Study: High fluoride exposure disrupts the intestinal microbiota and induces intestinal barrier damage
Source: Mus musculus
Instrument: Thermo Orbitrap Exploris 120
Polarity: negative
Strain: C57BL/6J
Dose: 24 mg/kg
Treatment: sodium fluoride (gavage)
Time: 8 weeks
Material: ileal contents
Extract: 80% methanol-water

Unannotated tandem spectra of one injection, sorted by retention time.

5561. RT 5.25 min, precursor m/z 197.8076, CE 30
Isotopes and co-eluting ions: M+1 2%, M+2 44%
160.842=23.85
162.839=60.25
197.807=100.00

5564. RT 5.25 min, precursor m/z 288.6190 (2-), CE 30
79.957=0.68
96.960=2.88
288.619=100.00
480.277=2.36
481.279=0.83

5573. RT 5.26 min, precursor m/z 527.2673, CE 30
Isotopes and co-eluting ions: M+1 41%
78.959=1.29
78.986=0.76
96.960=1.79
100.933=1.48
116.928=1.49
144.923=0.73
152.996=6.70
153.999=1.40
155.000=2.51
439.273=2.59
440.274=1.22
447.312=0.54
483.187=0.75
483.278=22.05
483.369=0.53
484.273=0.53
491.337=0.56
527.266=100.00

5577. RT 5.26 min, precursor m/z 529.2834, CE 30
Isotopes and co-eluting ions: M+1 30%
96.960=0.78
116.929=0.93
200.859=0.58
483.305=1.26
485.279=0.83
529.282=100.00

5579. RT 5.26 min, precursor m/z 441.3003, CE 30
79.957=1.44
81.953=0.78
96.960=7.95
98.956=3.11
160.842=13.06
176.986=0.66
213.186=0.62
397.264=1.75
407.120=0.52
441.300=100.00

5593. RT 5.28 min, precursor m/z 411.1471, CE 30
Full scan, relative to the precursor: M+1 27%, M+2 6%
84.938=3.03
99.926=16.25
100.926=5.80
100.933=31.25
101.934=17.04
103.066=3.13
116.072=3.70
116.928=63.33
117.928=33.72
156.923=3.51
261.051=4.24
276.041=3.21
278.059=4.34
279.062=10.30
293.047=3.20
294.052=6.50
295.058=5.25
305.043=3.24
314.130=3.06
322.051=28.12
323.052=100.00
324.054=3.69
332.138=5.29
350.152=2.77
358.117=9.66
368.159=8.49
376.128=12.57
394.139=12.16

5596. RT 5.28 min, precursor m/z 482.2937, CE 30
100.933=4.07
120.832=4.83
152.996=12.48
227.032=6.11
255.232=100.00
256.235=4.17
403.296=3.51
421.312=2.34
423.287=4.74
439.322=21.22
482.295=7.14

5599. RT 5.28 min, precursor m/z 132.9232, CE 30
100.933=21.75
115.920=100.00
116.921=3.27
132.923=42.48

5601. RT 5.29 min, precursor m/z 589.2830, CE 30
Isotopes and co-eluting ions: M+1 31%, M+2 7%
96.960=1.36
453.230=1.92
589.281=100.00

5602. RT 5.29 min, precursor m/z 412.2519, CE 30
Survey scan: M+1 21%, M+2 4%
99.926=1.53
100.926=0.56
100.933=3.56
101.934=1.66
116.928=5.97
117.928=3.04
279.063=1.18
294.050=0.94
295.058=0.56
322.050=2.25
323.052=9.73
324.053=0.61
332.138=0.59
358.117=1.03
368.159=0.53
376.129=1.05
394.140=1.54
412.251=100.00

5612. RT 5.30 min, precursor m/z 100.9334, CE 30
99.926=1.12
100.933=100.00

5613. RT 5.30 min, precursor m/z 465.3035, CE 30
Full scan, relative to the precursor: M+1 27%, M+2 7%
96.960=7.31
465.303=100.00

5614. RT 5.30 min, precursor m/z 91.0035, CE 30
44.998=100.00

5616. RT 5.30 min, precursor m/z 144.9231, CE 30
100.933=100.00
101.934=2.17

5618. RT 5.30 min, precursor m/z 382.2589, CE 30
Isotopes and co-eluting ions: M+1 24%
79.957=30.64
84.939=18.96
85.939=11.59
86.025=5.54
99.926=23.12
100.926=8.52
100.934=26.82
101.934=13.70
116.928=100.00
117.928=55.48
162.133=4.28
314.239=6.51
320.175=18.11
335.332=8.55
336.258=19.32
338.186=57.81
364.164=16.55

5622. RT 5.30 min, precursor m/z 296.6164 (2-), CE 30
96.960=3.39
134.894=1.17
296.616=100.00
496.272=2.61
497.284=1.14

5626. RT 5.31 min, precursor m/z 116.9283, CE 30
99.926=1.52
116.928=100.00

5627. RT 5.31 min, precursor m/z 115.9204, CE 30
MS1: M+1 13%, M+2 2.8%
99.926=4.62
115.920=100.00

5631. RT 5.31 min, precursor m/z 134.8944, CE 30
134.866=1.84
134.894=100.00
134.916=0.53
134.921=0.76

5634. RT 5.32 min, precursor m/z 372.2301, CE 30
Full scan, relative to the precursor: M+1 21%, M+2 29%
61.988=97.41
79.174=77.25
108.707=100.00
116.290=77.49
178.876=80.03

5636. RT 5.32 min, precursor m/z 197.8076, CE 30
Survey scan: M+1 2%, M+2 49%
160.842=22.94
162.839=58.06
197.807=100.00

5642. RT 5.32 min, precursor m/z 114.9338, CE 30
97.931=1.73
99.926=3.98
114.934=100.00

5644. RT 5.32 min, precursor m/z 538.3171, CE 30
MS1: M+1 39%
78.959=6.05
96.960=1.89
113.024=2.27
124.008=1.64
152.996=48.80
164.071=1.68
171.006=1.92
253.217=5.39
299.120=1.71
437.265=4.84
446.191=1.36
451.282=18.13
458.287=2.92
478.291=1.35
492.201=1.26
538.320=100.00

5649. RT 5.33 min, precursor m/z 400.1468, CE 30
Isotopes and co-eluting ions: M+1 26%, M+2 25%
61.988=6.21
99.926=6.97
103.912=19.14
118.899=22.22
119.907=10.44
124.007=100.00
135.902=11.47
364.170=51.50
400.147=82.26

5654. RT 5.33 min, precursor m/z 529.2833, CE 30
96.960=0.71
116.928=6.50
134.895=0.51
140.012=0.70
483.310=13.15
484.310=0.52
485.278=0.71
529.281=100.00

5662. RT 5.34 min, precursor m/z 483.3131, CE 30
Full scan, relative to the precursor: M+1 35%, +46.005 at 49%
100.934=1.88
152.996=3.53
227.032=1.60
255.232=24.55
256.236=1.40
421.277=0.67
483.309=100.00

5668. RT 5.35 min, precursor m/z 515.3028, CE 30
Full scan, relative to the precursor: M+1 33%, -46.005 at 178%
439.285=0.86
469.295=39.60
470.297=2.17
515.301=100.00

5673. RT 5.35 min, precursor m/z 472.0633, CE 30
60.993=33.23
125.873=6.12
160.842=22.22
322.992=6.29
327.269=9.90
329.024=10.57
397.307=11.73
407.295=15.07
409.310=100.00
410.313=31.47
427.322=94.67
428.324=34.59
436.086=46.66

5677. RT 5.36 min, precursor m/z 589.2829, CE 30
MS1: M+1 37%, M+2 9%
96.960=1.69
200.858=2.22
413.305=0.78
453.229=1.99
554.232=1.01
589.282=100.00

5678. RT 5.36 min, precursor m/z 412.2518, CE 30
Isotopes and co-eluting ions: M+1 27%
99.926=1.29
100.933=2.99
101.934=1.73
116.928=4.41
117.928=2.38
261.052=0.55
268.071=0.62
279.063=0.83
294.050=0.83
322.050=1.52
323.053=6.60
332.139=0.51
358.119=1.44
368.159=0.63
376.128=1.22
394.141=1.31
412.251=100.00
